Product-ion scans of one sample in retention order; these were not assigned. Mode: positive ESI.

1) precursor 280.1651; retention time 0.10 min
15-100%: 98.9762 / 99.9785 / 150.0259 / 158.9960 / 159.0319 / 160.0005 / 160.0346 / 201.0498 / 202.0464 / 220.0564 / 220.0962 / 280.1689
0-15%: 88.1126 / 149.0223 / 169.0974 / 197.1372 / 210.1277 / 219.0538 / 219.0891 / 220.1827 / 238.1517 / 252.1767

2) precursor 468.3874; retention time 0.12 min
15-100%: 283.1758 / 451.3533 / 468.3855
0-15%: 89.0622 / 102.1283 / 133.0860 / 177.1088 / 244.0005

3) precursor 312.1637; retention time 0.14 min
15-100%: 133.0872 / 183.1025 / 239.1476 / 267.1458 / 312.1667
0-15%: 73.0301 / 121.0619 / 177.1154 / 252.0176 / 295.1351 / 295.1534 / 295.1896

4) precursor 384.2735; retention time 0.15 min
15-100%: 227.1287 / 255.1193 / 384.2761
0-15%: 57.0714 / 57.0777 / 73.0279 / 93.0695 / 121.0629 / 130.9374 / 133.0873 / 165.0894 / 279.9553

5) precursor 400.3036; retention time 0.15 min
15-100%: 88.1138 / 177.1123 / 271.1552 / 327.2052 / 339.9764 / 355.1997 / 383.2825 / 400.3047
0-15%: 121.0605 / 133.0852 / 165.0919 / 217.9651 / 221.1534 / 239.1458

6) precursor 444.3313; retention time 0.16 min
15-100%: 315.1776 / 340.0062 / 384.0081 / 427.3045 / 444.3277
0-15%: 133.0885 / 175.9181

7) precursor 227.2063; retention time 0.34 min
15-100%: 102.1234 / 124.9162 / 142.9254
0-15%: 88.1084 / 108.9178 / 126.0819 / 167.1010 / 184.9710 / 209.0514 / 209.1073 / 209.1394 / 210.0926

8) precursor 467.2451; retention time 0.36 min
15-100%: 138.9389 / 186.9984 / 244.9529 / 284.9735 / 300.9449 / 302.9441 / 384.9468 / 407.1054 / 467.2409
0-15%: 136.9436 / 202.9670 / 204.9576 / 204.9664 / 220.9359 / 220.9462 / 269.0007 / 286.9785 / 302.9755 / 303.0490 / 324.9000 / 385.0654 / 449.2003

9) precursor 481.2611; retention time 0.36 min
15-100%: 136.9398 / 218.9422 / 300.9470 / 316.9188 / 481.2586
0-15%: 219.0406 / 219.0553 / 234.9147 / 235.0300 / 235.0476 / 235.0692 / 284.9759 / 316.9823 / 317.0370 / 338.9441 / 382.9358 / 398.9304 / 398.9639 / 399.0522 / 399.0750 / 420.9584 / 421.0156

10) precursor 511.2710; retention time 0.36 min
15-100%: 181.0189 / 183.0015 / 249.0192 / 249.0761 / 262.9832 / 264.9809 / 268.9974 / 284.9723 / 331.0819 / 345.0305 / 346.9829 / 346.9994 / 347.0339 / 347.1575 / 368.9535 / 369.0145 / 369.0484 / 369.0565 / 397.1373 / 429.0100 / 450.9384 / 509.4949

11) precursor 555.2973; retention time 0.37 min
15-100%: 150.9772 / 233.0562 / 284.9760 / 292.8844 / 360.9992 / 375.0896 / 375.1087 / 390.9572 / 390.9972 / 391.0527 / 391.1074 / 391.1373 / 391.1799 / 413.1121 / 457.1369 / 457.2198 / 473.0320 / 473.0496 / 473.0763 / 473.1125 / 525.2171 / 537.1542

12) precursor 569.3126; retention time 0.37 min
15-100%: 186.9906 / 262.9762 / 284.9627 / 322.9778 / 323.1318 / 366.9703 / 405.0735 / 405.1314 / 427.0157 / 487.0517 / 487.0789 / 508.9312 / 525.0378
0-15%: 323.0362 / 405.1670

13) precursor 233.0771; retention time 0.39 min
15-100%: 233.0778
0-15%: 69.0454 / 150.9745

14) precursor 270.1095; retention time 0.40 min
15-100%: 187.9996 / 270.1108
0-15%: 104.9935 / 105.9966 / 113.0582 / 152.1031 / 157.0797 / 186.9965 / 252.1577 / 253.1123

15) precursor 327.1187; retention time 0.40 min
15-100%: 98.9861 / 152.0647 / 160.8979 / 162.8976 / 174.9920 / 175.0160 / 215.0286 / 229.0992 / 229.1455 / 244.9570 / 245.1195 / 250.9961
0-15%: 80.9475 / 175.0318 / 229.1328 / 245.0919

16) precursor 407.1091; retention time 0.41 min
15-100%: 160.9004 / 407.1100
0-15%: 144.9326 / 324.8989

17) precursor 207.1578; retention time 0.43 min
15-100%: 59.0541 / 73.0684 / 131.1133 / 207.1611
0-15%: 55.0594 / 58.0707 / 59.0503 / 147.1155

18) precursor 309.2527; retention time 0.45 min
15-100%: 236.1650 / 309.2524
0-15%: 81.0722 / 102.1360 / 123.1161 / 125.0998 / 170.1158 / 175.0774 / 180.1750 / 182.1116 / 208.1686 / 209.1259 / 218.1539 / 281.0920 / 292.1897 / 292.2024

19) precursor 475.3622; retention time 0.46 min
15-100%: 376.2578 / 475.3637
0-15%: 88.1130 / 89.1157 / 100.1132 / 293.1855 / 302.1889

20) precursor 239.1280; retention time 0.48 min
15-100%: 59.0543 / 77.0373 / 105.0345 / 163.0770 / 239.1264
0-15%: 99.1006 / 121.0997 / 221.1918

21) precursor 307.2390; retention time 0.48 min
15-100%: 234.1479 / 307.2370
0-15%: 57.0715 / 58.0690 / 81.0680 / 123.1148 / 168.0998 / 173.0865 / 174.0916 / 187.0294 / 216.1380

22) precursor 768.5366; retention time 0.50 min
15-100%: 376.2578 / 393.2846 / 768.5355
0-15%: 751.5084

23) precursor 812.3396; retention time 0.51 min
15-100%: 425.1342 / 426.1383
0-15%: 398.2395

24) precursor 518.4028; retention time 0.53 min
15-100%: 143.1199 / 143.1548
0-15%: 104.1127 / 115.0891 / 132.1394 / 143.1120 / 398.2226 / 477.1478 / 518.4052

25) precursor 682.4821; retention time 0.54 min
15-100%: 307.2379 / 682.4853
0-15%: 234.1472 / 268.1577 / 279.0928 / 398.2383 / 409.1569

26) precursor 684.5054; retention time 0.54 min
15-100%: 308.2335 / 309.2532 / 398.2417 / 684.5054
0-15%: 123.1180 / 236.1659 / 281.1886 / 307.2396 / 387.1790 / 399.2419 / 409.1630 / 410.1786 / 415.2180 / 437.1966 / 631.4171

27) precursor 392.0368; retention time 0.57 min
15-100%: 376.2583
0-15%: 149.0248 / 302.8925 / 374.2495

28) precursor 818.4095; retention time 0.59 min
15-100%: 387.1800 / 404.2062 / 415.2117 / 432.2370 / 818.4114
0-15%: 119.0865 / 135.0807 / 267.1210 / 281.1382

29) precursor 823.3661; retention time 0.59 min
15-100%: 409.1615 / 437.1935 / 823.3651

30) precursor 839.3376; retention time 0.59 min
15-100%: 425.1353 / 453.1666 / 463.3621 / 464.3671 / 839.3372

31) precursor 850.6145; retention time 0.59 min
15-100%: 376.2606 / 475.3634 / 850.6185
0-15%: 415.2055 / 473.8526 / 474.2275 / 790.4147 / 790.4572

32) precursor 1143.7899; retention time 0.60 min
15-100%: 376.2588 / 393.2854 / 751.5096 / 768.5364 / 1143.7866

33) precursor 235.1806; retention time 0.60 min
15-100%: 86.0982 / 235.1808
0-15%: 58.0685

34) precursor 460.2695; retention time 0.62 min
15-100%: 119.0865 / 415.2108 / 460.2689
0-15%: 107.0838 / 129.0587 / 135.0784 / 147.0639 / 235.1758 / 235.1855 / 236.1875 / 277.1019 / 281.1340 / 281.1410 / 397.2059 / 443.2192

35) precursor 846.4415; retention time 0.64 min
15-100%: 415.2106 / 432.2367 / 846.4365
0-15%: 119.0863 / 135.0807 / 281.1416 / 295.1184

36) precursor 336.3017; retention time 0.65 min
15-100%: 235.1802
0-15%: 86.0969 / 102.1286 / 336.2979

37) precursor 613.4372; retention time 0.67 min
15-100%: 235.1809 / 236.1823 / 237.1874 / 238.1856 / 613.4407
0-15%: 86.0964 / 86.1049 / 87.1010

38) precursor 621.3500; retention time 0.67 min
15-100%: 235.1815
0-15%: 86.0993

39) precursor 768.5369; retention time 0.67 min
15-100%: 376.2594 / 393.2861 / 768.5333
0-15%: 751.5113

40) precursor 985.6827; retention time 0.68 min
15-100%: 235.1797 / 610.4293 / 985.6804

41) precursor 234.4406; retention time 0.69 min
15-100%: 86.0975 / 113.9507 / 155.0713 / 173.0822 / 174.0079 / 217.1048
0-15%: 83.0530 / 111.0479 / 111.1169 / 131.9625 / 132.0789 / 146.0640 / 150.0628 / 150.1009 / 155.9955 / 165.0693 / 192.0845 / 192.1464 / 199.0996 / 199.1375 / 216.1748 / 217.1335

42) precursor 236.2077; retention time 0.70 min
15-100%: 86.0982 / 87.1011
0-15%: 58.0682 / 59.0714

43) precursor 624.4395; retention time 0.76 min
15-100%: 235.1801 / 437.2053 / 607.2533
0-15%: 249.1923 / 389.2267 / 389.2369 / 390.2273 / 390.2510 / 415.1989 / 485.2167 / 564.1413 / 564.2838 / 607.3107 / 624.4302

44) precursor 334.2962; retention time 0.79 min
15-100%: 334.2958
0-15%: 86.1005 / 88.0784 / 98.9778 / 149.0569 / 150.0676 / 166.1059 / 209.0295 / 223.0648 / 225.0592 / 235.1846 / 236.1827 / 242.2483 / 283.0365 / 286.2768 / 293.2061 / 316.2009 / 316.2805 / 317.0825 / 317.1754 / 317.2106

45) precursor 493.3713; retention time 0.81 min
15-100%: 102.1281 / 433.1287 / 493.3741
0-15%: 59.0676 / 60.0828 / 88.1139 / 89.1157 / 335.1210 / 364.1788 / 392.2458 / 406.1451 / 406.2318 / 431.1352 / 433.1504 / 435.1728 / 476.2831 / 476.3138

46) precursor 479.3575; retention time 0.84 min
15-100%: 479.3600
0-15%: 88.1130 / 103.1316 / 119.0818 / 256.9908 / 308.1963 / 358.9698 / 374.2556 / 392.2594 / 397.1154 / 399.3132 / 417.8640 / 419.2049 / 444.3135 / 462.3321

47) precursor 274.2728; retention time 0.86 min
15-100%: 167.9935 / 212.2373 / 274.2749
0-15%: 107.0502 / 124.0228 / 135.0125 / 136.0213 / 239.1548

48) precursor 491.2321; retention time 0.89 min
15-100%: 370.9123 / 371.2331 / 412.8856 / 449.2318 / 491.2267
0-15%: 59.0598 / 59.0677 / 392.2584 / 430.8876 / 431.1000

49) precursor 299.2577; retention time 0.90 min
15-100%: 130.9395 / 187.0008 / 281.2506
0-15%: 55.0591 / 57.0776 / 81.0763 / 83.0897 / 95.0861 / 109.1023 / 133.1107 / 137.0542 / 137.0971 / 175.1460 / 180.9787 / 239.1341 / 243.0668 / 245.2325 / 263.2349 / 263.2551 / 264.1639 / 267.1949

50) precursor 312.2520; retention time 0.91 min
15-100%: 73.0320 / 121.0629 / 133.0840 / 165.0966 / 183.1024 / 239.1483 / 267.1467 / 295.1845
0-15%: 55.0623 / 89.0622 / 165.0848

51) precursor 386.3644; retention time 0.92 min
15-100%: 86.0950 / 88.1137 / 102.1273 / 214.1863 / 369.1747 / 386.3602
0-15%: 74.0980 / 88.0742 / 88.0808 / 120.0822 / 166.0773 / 257.1343 / 267.1517 / 289.2942 / 309.1691 / 313.1176 / 326.1960 / 369.1246 / 369.1490

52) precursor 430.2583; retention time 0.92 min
15-100%: 88.1145 / 430.2638
0-15%: 102.1314 / 151.0952 / 256.9646 / 350.3154

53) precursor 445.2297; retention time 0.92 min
15-100%: 445.2274
0-15%: 59.0645 / 220.9726 / 333.0958

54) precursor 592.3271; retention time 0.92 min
15-100%: 88.1139 / 512.4142 / 592.3307
0-15%: 371.1598

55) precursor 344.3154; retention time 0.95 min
15-100%: 98.9840 / 174.9915 / 251.0007 / 327.0081 / 327.0779
0-15%: 105.0313 / 106.0346 / 133.0846 / 152.0620 / 163.0784 / 164.0800 / 177.1202 / 215.0309 / 221.1372 / 233.0326 / 251.0431 / 309.2075 / 327.1959 / 327.2124 / 344.3135

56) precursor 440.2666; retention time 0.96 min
15-100%: 180.9797 / 198.9903 / 311.1194 / 423.2380 / 423.2600 / 440.2713
0-15%: 57.0724 / 71.0865 / 71.0979 / 99.0125 / 113.1318 / 180.9938

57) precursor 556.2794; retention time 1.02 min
15-100%: 393.1474 / 511.2018 / 511.2271 / 556.2869
0-15%: 215.0462 / 371.2261 / 393.1661 / 433.1830

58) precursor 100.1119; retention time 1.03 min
15-100%: 55.0582 / 83.0887 / 100.1139
0-15%: 53.0420 / 58.0706

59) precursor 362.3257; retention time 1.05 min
15-100%: 241.9850 / 300.2917 / 362.3269
0-15%: 70.0672 / 119.0844 / 132.0977 / 163.0829 / 227.1005 / 256.2609 / 302.1450 / 327.2491

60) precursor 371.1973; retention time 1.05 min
15-100%: 59.0620 / 268.2655
0-15%: 241.1797

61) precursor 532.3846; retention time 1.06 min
15-100%: 515.3544 / 532.3802
0-15%: 89.0579 / 133.0875 / 147.0803 / 177.1133 / 209.1133 / 233.1873 / 277.2168 / 321.2321 / 403.2172 / 403.2349 / 472.1562 / 515.3311

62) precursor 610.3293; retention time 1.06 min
15-100%: 511.2244 / 610.3318
0-15%: 205.0853 / 221.0801 / 250.9597 / 355.0732 / 393.1472

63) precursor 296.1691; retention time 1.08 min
15-100%: 149.0228 / 205.0855 / 279.1594
0-15%: 57.0737 / 167.0316 / 223.1023 / 296.1677

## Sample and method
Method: QTOF positive mode
Run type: pooled QC
Study: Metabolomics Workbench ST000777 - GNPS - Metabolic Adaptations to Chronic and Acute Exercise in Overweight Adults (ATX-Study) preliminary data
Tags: Metabolomics Workbench, ST000777, MS analysis
